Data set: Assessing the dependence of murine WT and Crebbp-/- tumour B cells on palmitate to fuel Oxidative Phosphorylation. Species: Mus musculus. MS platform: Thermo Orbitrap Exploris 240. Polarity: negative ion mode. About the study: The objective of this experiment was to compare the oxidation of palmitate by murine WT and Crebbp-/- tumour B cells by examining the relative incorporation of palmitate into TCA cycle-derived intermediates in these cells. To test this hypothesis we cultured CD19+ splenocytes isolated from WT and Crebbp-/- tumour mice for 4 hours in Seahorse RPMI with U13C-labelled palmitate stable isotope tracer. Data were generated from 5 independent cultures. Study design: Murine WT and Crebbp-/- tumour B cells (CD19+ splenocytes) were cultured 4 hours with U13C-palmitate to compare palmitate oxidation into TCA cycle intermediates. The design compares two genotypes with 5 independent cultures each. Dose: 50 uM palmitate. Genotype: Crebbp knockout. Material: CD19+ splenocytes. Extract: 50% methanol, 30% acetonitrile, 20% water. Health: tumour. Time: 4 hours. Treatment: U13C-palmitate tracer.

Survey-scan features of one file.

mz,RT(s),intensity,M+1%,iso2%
366.035,360,6.5e4,-,-
505.151,360,6.1e4,-,-
254.933,360,5.9e4,-,-
267.962,360,4.7e4,-,-
333.012,360,4.4e4,-,-
230.078,362,3.6e4,-,-
421.168,362,2.2e5,-,-
139.007,363,3.9e5,-,-
165.019,363,3.4e5,-,-
632.256,363,2.3e5,-,-
356.101,363,4.4e4,-,-
343.092,363,4.1e4,-,-
288.021,364,1.5e5,-,-
118.051,364,9.2e4,-,-
173.958,364,8.7e4,-,-
288.058,364,7.6e4,-,-
236.005,364,7.0e4,-,-
325.144,365,1.7e5,-,-
136.991,365,1.3e5,-,-
96.977,365,1.1e5,-,-
165.058,365,1.0e5,-,-
117.066,365,6.8e4,-,-
303.100,365,6.5e4,-,-
118.069,365,5.8e4,-,-
179.035,367,4.3e4,-,-
292.016,368,3.9e4,-,-
127.051,369,4.5e4,-,-
90.971,370,7.2e4,-,-
165.058,373,9.5e4,-,-
308.057,373,8.8e4,-,-
264.005,373,4.2e4,-,-
224.013,374,3.5e5,-,-
226.010,374,9.0e4,-,-
435.101,374,9.0e4,-,-
479.127,374,3.6e4,-,-
106.041,375,4.1e5,-,-
97.041,375,5.0e4,-,-
168.836,375,3.7e5,-,-
136.892,375,1.4e5,-,-
145.014,375,4.2e4,-,-
134.895,376,4.3e5,-,-
172.830,376,3.1e5,-,-
167.837,376,2.8e5,-,-
169.834,376,2.3e5,-,-
174.829,376,1.4e5,-,-
172.832,376,7.9e4,-,-
329.124,376,6.0e4,-,-
286.010,376,4.6e4,-,-
176.826,376,4.5e4,-,-
170.833,377,5.3e5,-,-
208.986,377,4.3e5,8,36
294.993,377,2.3e5,-,-
173.009,377,1.4e5,-,-
171.832,377,1.2e5,-,-
228.009,377,7.1e4,-,-
189.004,377,6.0e4,-,-
173.829,377,5.1e4,-,-
130.023,377,4.8e4,-,-
417.180,378,7.4e5,23,34
135.895,378,6.8e5,-,-
116.929,378,3.0e5,-,-
132.900,378,2.6e5,-,-
226.013,378,2.3e5,-,-
668.233,378,2.1e5,-,-
300.039,378,1.5e5,-,-
670.229,378,9.1e4,-,-
728.188,378,7.7e4,-,-
422.159,378,7.0e4,-,-
206.031,378,6.7e4,-,-
256.059,378,5.8e4,-,-
190.036,378,5.3e4,-,-
786.148,378,4.7e4,-,-
203.056,378,4.7e4,-,-
74.962,378,4.2e4,-,-
326.125,378,4.1e4,-,-
542.007,378,4.1e4,-,-
310.130,379,1.9e5,-,-
140.072,379,1.5e5,-,-
726.192,379,9.7e4,-,-
311.114,379,9.0e4,-,-
174.827,379,6.1e4,-,-
154.051,379,3.8e4,-,-
202.072,379,3.7e4,-,-
363.971,380,1.9e5,-,-
244.119,380,6.9e4,-,-
293.997,380,5.4e4,-,-
419.933,380,5.4e4,-,-
74.991,380,5.3e4,-,-
577.056,380,5.2e4,-,-
460.145,380,4.8e4,-,-
270.898,380,4.6e4,-,-
305.019,380,4.5e4,-,-
192.023,380,4.3e4,-,-
329.153,380,4.2e4,-,-
134.866,380,4.0e4,-,-
130.957,381,1.9e5,-,-
83.025,381,1.3e5,-,-
328.169,381,1.2e5,-,-
573.062,381,1.2e5,-,-
273.101,381,1.1e5,-,-
519.097,381,8.5e4,-,-
289.909,381,8.0e4,-,-
132.954,381,7.9e4,-,-
268.901,381,7.7e4,-,-
233.924,381,5.3e4,-,-
201.071,381,5.1e4,-,-
246.048,381,4.8e4,-,-
229.001,381,4.2e4,-,-
191.056,381,3.6e4,-,-
457.145,382,6.7e5,17,40
288.909,382,6.1e5,-,-
209.934,382,5.4e5,15,36
232.925,382,4.2e5,-,-
515.104,382,3.7e5,19,74
287.912,382,2.1e5,-,-
164.840,382,1.5e5,-,-
146.046,382,1.1e5,-,-
162.842,382,1.1e5,-,-
364.889,382,1.0e5,-,-
188.093,382,1.0e5,-,-
204.051,382,7.6e4,-,-
365.968,382,7.6e4,-,-
421.930,382,6.1e4,-,-
290.906,382,5.9e4,-,-
347.138,382,4.5e4,-,-
217.108,382,4.4e4,-,-
159.030,382,4.1e4,-,-
304.016,383,5.9e5,-,-
276.932,383,4.0e5,-,-
212.928,383,1.3e5,-,-
575.059,383,1.2e5,-,-
420.180,383,6.5e4,-,-
221.053,383,6.1e4,-,-
316.981,383,6.1e4,-,-
303.086,383,5.8e4,-,-
207.072,383,5.5e4,-,-
334.991,383,5.4e4,-,-
246.064,383,5.2e4,-,-
108.902,383,4.8e4,-,-
306.013,384,4.4e5,-,-
239.004,384,2.1e5,-,-
361.974,384,1.9e5,-,-
245.043,384,1.7e5,-,-
308.010,384,1.1e5,-,-
316.902,384,7.7e4,-,-
451.110,384,6.8e4,-,-
402.081,384,6.6e4,-,-
179.056,384,6.3e4,-,-
356.915,384,6.3e4,-,-
669.236,384,5.6e4,-,-
238.007,384,5.4e4,-,-
247.040,384,5.4e4,-,-
234.921,384,4.5e4,-,-
150.887,384,4.4e4,-,-
321.987,384,4.0e4,-,-
269.055,384,3.7e4,-,-
222.080,384,3.7e4,-,-
329.923,385,4.8e5,-,-
311.912,385,3.8e5,-,-
156.043,385,3.2e5,-,-
336.898,385,2.4e5,23,15
366.104,385,2.2e5,-,-
406.902,385,1.7e5,18,-
205.075,385,1.6e5,-,-
224.040,385,1.5e5,20,-
158.040,385,1.1e5,-,-
390.886,385,1.0e5,41,57
197.068,385,9.7e4,-,-
283.030,385,8.7e4,-,-
216.043,385,8.0e4,-,-
334.913,385,7.5e4,-,-
335.902,385,7.3e4,-,-
171.832,385,7.0e4,-,-
319.007,385,6.0e4,-,-
368.111,385,5.4e4,-,-
258.921,386,3.2e5,-,-
234.931,386,1.5e5,-,-
449.113,386,1.4e5,-,-
132.946,386,1.3e5,-,-
174.947,386,1.2e5,-,-
277.931,386,6.8e4,-,-
306.077,386,6.6e4,-,-
440.872,386,6.0e4,-,-
302.018,386,5.9e4,-,-
434.892,386,5.7e4,-,-
259.921,386,5.5e4,-,-
278.928,386,4.2e4,-,-
355.919,386,3.9e4,-,-
250.050,387,1.4e5,-,-
275.935,387,1.1e5,-,-
257.925,387,8.6e4,-,-
178.054,387,7.7e4,-,-
676.209,387,4.0e4,-,-
218.040,387,3.7e4,-,-
355.957,387,3.6e4,-,-
254.939,387,1.4e5,-,-
198.061,387,8.3e4,-,-
618.250,387,6.5e4,-,-
380.905,387,5.9e4,-,-
174.077,387,4.3e4,-,-
223.044,387,4.1e4,-,-
439.876,387,3.7e4,-,-
379.909,387,3.6e4,-,-
467.118,388,5.6e4,-,-
134.943,388,5.0e4,-,-
256.030,388,4.4e4,-,-
445.136,389,8.3e4,-,-
222.098,389,8.3e4,-,-
465.121,389,8.2e4,-,-
184.109,389,6.6e4,-,-
247.057,389,6.0e4,-,-
254.033,389,4.6e4,-,-
443.139,390,1.2e5,-,-
391.026,390,1.0e5,-,-
234.048,390,5.8e4,-,-
352.064,390,5.2e4,-,-
455.097,390,5.1e4,-,-
354.061,390,4.8e4,-,-
348.888,390,4.6e4,-,-
233.935,390,4.4e4,-,-
146.082,391,3.8e5,-,-
111.020,391,3.7e5,-,-
784.150,391,1.9e5,33,-
290.062,391,1.2e5,-,-
407.162,391,1.2e5,-,-
232.051,391,8.8e4,-,-
243.062,391,7.9e4,-,-
253.942,391,6.4e4,-,-
409.159,391,4.1e4,-,-
391.571,391,3.8e4,-,-
291.066,392,5.3e4,-,-
100.971,393,4.8e4,-,-
230.072,395,9.3e4,-,-
140.976,396,2.8e5,-,-
232.069,396,5.5e4,-,-
303.980,396,5.4e4,-,-
837.008,396,5.3e4,-,-
804.002,396,4.9e4,-,-
236.096,396,3.9e4,-,-
199.970,396,3.7e4,-,-
87.009,397,7.1e5,5,-
329.483,397,8.6e4,-,-
497.659,397,5.1e4,-,-
464.986,397,4.8e4,-,-
766.004,397,4.6e4,-,-
289.070,397,4.2e4,-,-
194.095,397,4.2e4,-,-
786.334,397,3.8e4,-,-
463.988,397,3.7e4,-,-
693.336,398,7.7e4,-,-
499.656,398,7.4e4,-,-
462.989,398,6.3e4,-,-
165.021,398,6.2e4,-,-
498.990,398,6.1e4,-,-
199.954,398,5.6e4,-,-
356.983,398,5.5e4,-,-
839.005,398,5.3e4,-,-
660.663,398,4.4e4,-,-
250.976,398,4.0e4,-,-
658.665,398,3.7e4,-,-
692.670,398,3.6e4,-,-
252.942,399,3.4e5,-,-
142.973,399,3.1e5,-,-
695.333,399,1.3e5,-,-
197.958,399,1.1e5,-,-
144.970,399,1.0e5,-,-
74.940,399,7.6e4,-,-
783.006,399,7.1e4,-,-
784.337,399,5.7e4,-,-
216.965,399,5.2e4,-,-
730.002,399,4.7e4,-,-
132.030,399,4.3e4,-,-
641.663,399,3.9e4,-,-
659.057,399,3.9e4,-,-
196.025,399,3.9e4,-,-
640.997,399,3.8e4,-,-
344.978,399,3.8e4,-,-
659.997,399,3.6e4,-,-
198.954,400,4.7e5,-,-
72.943,400,3.2e5,-,-
70.946,400,3.2e5,-,-
195.976,400,2.7e5,-,-
213.077,400,2.3e5,-,-
193.979,400,2.1e5,-,-
87.973,400,1.6e5,-,-
105.019,400,1.5e5,-,-
785.003,400,1.2e5,-,-
694.667,400,1.2e5,-,-
89.970,400,1.2e5,-,-
696.664,400,1.1e5,-,-
127.015,400,1.0e5,-,-
123.048,400,9.2e4,-,-
694.001,400,9.0e4,-,-
187.098,400,8.3e4,-,-
836.675,400,8.1e4,-,-
836.009,400,7.6e4,-,-
840.003,400,7.5e4,-,-
123.949,400,6.9e4,-,-
328.484,400,6.6e4,-,-
301.983,400,6.3e4,-,-
286.880,400,6.2e4,-,-
330.481,400,5.5e4,-,-
354.986,400,5.5e4,-,-
125.946,400,5.4e4,-,-
515.992,400,5.2e4,-,-
112.015,400,4.2e4,-,-
676.999,400,3.7e4,-,-
112.999,400,3.5e5,-,-
102.020,400,2.3e5,-,-
90.019,400,1.9e5,-,-
197.973,400,1.5e5,-,-
838.006,400,1.2e5,-,-
145.051,400,1.1e5,-,-
695.999,400,1.1e5,-,-
72.993,400,1.0e5,-,-
837.341,400,9.9e4,-,-
838.672,400,8.5e4,-,-
801.339,400,6.3e4,-,-
170.046,400,5.9e4,-,-
229.108,400,5.4e4,-,-
355.984,400,5.3e4,-,-
248.979,400,5.3e4,-,-
209.046,400,5.2e4,-,-
96.973,400,4.8e4,-,-
802.005,400,4.6e4,-,-
319.241,400,4.6e4,-,-
212.093,400,4.2e4,-,-
197.093,400,4.0e4,-,-
84.991,400,3.9e4,-,-
128.035,401,6.9e5,7,-
88.004,401,5.8e5,-,-
117.019,401,5.7e5,7,-
162.982,401,3.7e5,-,-
183.082,401,2.4e5,-,-
131.035,401,2.2e5,-,-
77.016,401,2.2e5,-,-
133.052,401,1.8e5,-,-
97.973,401,1.7e5,-,-
251.945,401,1.1e5,-,-
346.891,401,1.0e5,-,-
96.972,401,9.7e4,-,-
108.029,401,9.5e4,-,-
498.325,401,6.1e4,-,-
168.989,401,5.2e4,-,-
197.022,401,4.7e4,-,-
144.992,401,4.1e4,-,-
444.972,401,3.6e4,-,-
210.077,401,3.6e4,-,-
217.048,402,7.1e5,-,-
119.035,402,2.3e5,-,-
116.035,402,2.0e5,-,-
118.993,402,1.7e5,-,-
130.889,402,1.1e5,-,-
164.039,402,9.3e4,-,-
128.892,402,7.9e4,-,-
146.867,402,7.9e4,-,-
78.959,402,7.6e4,-,-
236.928,402,7.0e4,-,-
144.870,402,6.2e4,-,-
144.067,402,5.7e4,-,-
246.066,402,5.1e4,-,-
178.051,402,4.2e4,-,-
110.899,402,4.2e4,-,-
75.009,403,6.7e5,-,-
157.037,403,6.6e5,-,-
314.905,403,6.6e5,17,-
329.923,403,5.0e5,-,-
311.912,403,3.5e5,-,-
157.051,403,3.2e5,-,-
336.898,403,2.4e5,28,-
406.902,403,1.4e5,-,-
174.947,403,1.3e5,-,-
118.051,403,1.3e5,-,-
390.885,403,1.2e5,-,-
308.010,403,1.2e5,-,-
421.930,403,9.8e4,-,-
319.990,403,7.6e4,-,-
158.082,403,7.6e4,-,-
144.030,403,6.8e4,-,-
321.987,403,5.6e4,-,-
357.955,403,5.4e4,-,-
246.050,403,5.2e4,-,-
259.921,403,5.0e4,-,-
239.004,403,4.6e4,-,-
214.072,403,3.7e4,-,-
139.040,403,3.6e4,-,-
304.016,404,7.1e5,7,66
457.145,404,5.8e5,19,39
288.909,404,5.7e5,-,-
92.035,404,5.1e5,-,-
135.030,404,5.0e5,-,-
209.934,404,4.9e5,17,35
232.925,404,4.8e5,-,-
162.839,404,4.6e5,8,39
160.842,404,4.6e5,-,-
515.104,404,3.6e5,21,81
136.892,404,3.1e5,-,-
363.971,404,2.2e5,-,-
361.974,404,2.1e5,-,-
184.062,404,2.0e5,-,-
